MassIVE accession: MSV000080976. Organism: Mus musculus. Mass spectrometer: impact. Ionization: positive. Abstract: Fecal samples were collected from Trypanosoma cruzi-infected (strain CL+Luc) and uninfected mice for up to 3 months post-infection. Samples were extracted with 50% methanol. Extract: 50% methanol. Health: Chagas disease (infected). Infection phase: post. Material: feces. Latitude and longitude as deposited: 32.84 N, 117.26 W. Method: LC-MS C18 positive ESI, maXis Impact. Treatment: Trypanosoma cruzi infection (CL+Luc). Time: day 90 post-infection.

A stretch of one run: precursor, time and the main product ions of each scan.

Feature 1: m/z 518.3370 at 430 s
103.042(55.2)
117.096(72.1)
375.198(80.7)
482.309(83.2)
482.815(60.2)
489.323(79.6)
491.293(68.5)
515.307(49.1)
515.371(100.0)
516.327(50.5)

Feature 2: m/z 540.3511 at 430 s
103.045(87.3)
117.095(36.8)
233.177(29.8)
361.183(32.1)
395.486(31.4)
477.266(58.9)
504.326(100.0)
504.826(35.8)
505.301(32.4)
511.337(67.5)

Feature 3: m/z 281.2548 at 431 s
81.076(28.9)
85.034(15.9)
93.075(19.7)
95.089(54.0)
105.075(16.1)
107.090(20.3)
149.027(19.3)
225.188(100.0)
235.004(17.7)
239.203(26.3)

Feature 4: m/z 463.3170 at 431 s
109.105(8.0)
121.104(7.3)
123.086(8.2)
131.074(28.7)
151.079(100.0)
152.083(12.1)
165.094(9.8)
433.271(7.5)
451.274(11.9)
461.272(7.6)

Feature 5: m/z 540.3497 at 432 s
87.048(42.2)
103.042(36.6)
115.079(39.2)
233.178(36.2)
242.287(63.8)
419.229(44.4)
493.327(42.7)
497.353(39.7)
504.332(100.0)
511.335(34.5)

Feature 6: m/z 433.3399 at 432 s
135.120(11.5)
147.121(27.9)
159.121(15.7)
161.136(20.7)
255.213(100.0)
256.215(21.8)
273.223(93.5)
274.227(26.0)
413.345(11.9)
415.321(18.2)

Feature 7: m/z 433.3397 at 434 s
135.119(10.0)
147.121(17.4)
149.100(12.2)
159.120(10.4)
161.137(14.8)
255.213(100.0)
256.216(19.3)
273.223(78.4)
274.225(12.6)
415.319(15.5)

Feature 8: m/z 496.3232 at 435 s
95.090(17.8)
99.083(20.6)
116.074(17.5)
124.044(26.2)
389.218(23.9)
431.327(100.0)
432.333(18.1)
449.262(16.5)
467.310(23.4)
467.812(20.3)

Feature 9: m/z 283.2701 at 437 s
83.091(7.8)
93.074(10.6)
95.089(8.5)
97.069(7.3)
97.106(7.5)
107.090(10.5)
121.106(12.7)
135.122(10.4)
225.187(13.2)
281.250(100.0)

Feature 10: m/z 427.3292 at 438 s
135.084(5.5)
135.121(8.3)
149.100(6.8)
151.079(100.0)
152.082(13.3)
175.114(9.6)
189.131(5.8)
191.109(16.4)
339.222(17.5)
357.234(16.0)

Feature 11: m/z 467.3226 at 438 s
149.098(7.3)
151.080(21.7)
159.123(6.0)
194.131(5.7)
295.172(5.4)
317.247(100.0)
318.250(23.2)
464.307(9.7)
465.226(6.5)
465.298(30.1)

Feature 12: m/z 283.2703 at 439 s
83.091(38.3)
93.074(51.7)
95.090(46.4)
97.106(32.3)
107.089(43.4)
109.106(32.5)
121.105(43.5)
135.121(56.2)
149.137(36.4)
281.251(100.0)

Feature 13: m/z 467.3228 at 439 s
121.107(3.3)
149.102(7.8)
151.078(8.4)
261.186(3.1)
315.225(3.8)
317.248(100.0)
318.250(22.6)
319.256(4.2)
464.302(4.8)
465.302(13.5)

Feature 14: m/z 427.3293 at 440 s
123.084(3.6)
135.120(3.5)
151.079(100.0)
152.082(9.6)
165.096(6.3)
191.110(22.1)
205.125(10.5)
339.223(15.3)
357.234(10.2)
375.247(3.5)

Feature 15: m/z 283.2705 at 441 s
81.075(42.1)
83.091(61.5)
93.074(60.0)
95.090(47.6)
97.106(48.0)
107.089(72.1)
121.105(58.9)
135.120(74.7)
149.136(43.2)
281.250(100.0)

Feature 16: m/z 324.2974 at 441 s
79.059(18.4)
81.075(80.6)
93.074(28.1)
95.089(100.0)
105.074(22.4)
109.106(55.0)
123.120(26.1)
133.105(30.7)
306.282(76.7)
307.264(24.3)

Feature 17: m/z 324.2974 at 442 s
81.075(78.4)
91.059(24.8)
93.075(33.6)
95.090(100.0)
107.090(31.4)
109.106(58.3)
121.106(28.3)
133.105(23.5)
186.225(25.8)
306.281(87.6)

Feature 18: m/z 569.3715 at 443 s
99.084(14.0)
117.095(22.5)
131.074(48.9)
165.096(46.4)
175.137(27.5)
419.223(16.9)
533.349(100.0)
533.850(41.4)
534.361(27.8)
540.356(24.3)

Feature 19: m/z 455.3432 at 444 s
109.106(14.7)
115.041(100.0)
135.121(14.5)
145.105(14.4)
151.081(21.9)
159.120(13.1)
165.095(14.8)
167.111(15.9)
242.147(15.7)
363.290(22.4)

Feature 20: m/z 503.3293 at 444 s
117.097(4.0)
131.074(20.3)
389.253(7.1)
447.294(4.9)
467.311(100.0)
467.812(72.9)
468.315(20.9)
500.340(5.5)
500.379(8.1)
501.363(12.5)

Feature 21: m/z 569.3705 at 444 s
103.042(53.4)
117.094(42.1)
165.094(100.0)
175.136(59.6)
303.143(30.5)
313.201(28.2)
477.271(36.4)
533.343(40.4)
535.310(38.1)
540.359(37.0)

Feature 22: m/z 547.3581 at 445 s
99.084(32.5)
103.044(42.0)
117.096(63.6)
175.136(50.6)
487.287(35.3)
505.325(56.1)
511.340(69.3)
518.342(39.5)
523.330(100.0)
541.349(32.9)

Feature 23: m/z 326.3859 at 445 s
79.059(3.1)
81.074(4.6)
95.090(10.9)
109.104(3.1)
184.208(12.2)
186.224(100.0)
187.228(12.3)
306.281(4.9)

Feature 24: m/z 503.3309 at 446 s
122.030(8.3)
131.074(32.7)
201.101(9.8)
230.121(6.8)
369.351(5.6)
467.310(100.0)
467.813(70.1)
468.313(18.4)
500.391(10.0)
501.353(19.1)

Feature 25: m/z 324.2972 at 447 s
81.074(12.6)
91.060(7.1)
93.075(6.0)
95.090(14.5)
107.090(5.3)
109.105(7.2)
184.209(10.6)
186.224(100.0)
187.229(5.5)
306.281(9.7)

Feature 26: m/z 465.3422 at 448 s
95.091(16.8)
149.100(50.6)
150.102(16.2)
151.078(29.0)
165.095(100.0)
189.131(45.1)
201.098(34.9)
294.314(28.9)
381.280(28.5)
463.316(26.0)

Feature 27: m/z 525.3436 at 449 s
86.100(4.2)
104.111(14.5)
117.094(4.0)
125.004(4.1)
184.077(100.0)
233.178(4.1)
258.117(4.2)
341.311(4.2)
447.259(5.8)
496.328(10.4)

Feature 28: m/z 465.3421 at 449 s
81.076(8.3)
95.090(9.0)
149.100(23.2)
165.094(100.0)
166.097(8.5)
189.131(7.9)
191.109(8.2)
201.099(9.1)
205.129(10.5)
463.292(9.8)

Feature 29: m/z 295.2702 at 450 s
81.075(5.5)
91.059(7.5)
93.075(5.6)
95.090(8.9)
109.107(6.1)
121.104(6.1)
223.173(4.7)
225.186(12.5)
239.201(4.9)
295.266(100.0)

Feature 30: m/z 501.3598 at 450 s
131.073(2.3)
337.271(2.1)
467.309(14.1)
467.817(7.3)
468.312(5.4)
498.358(3.0)
499.292(3.7)
499.330(7.0)
499.372(10.9)
501.356(100.0)
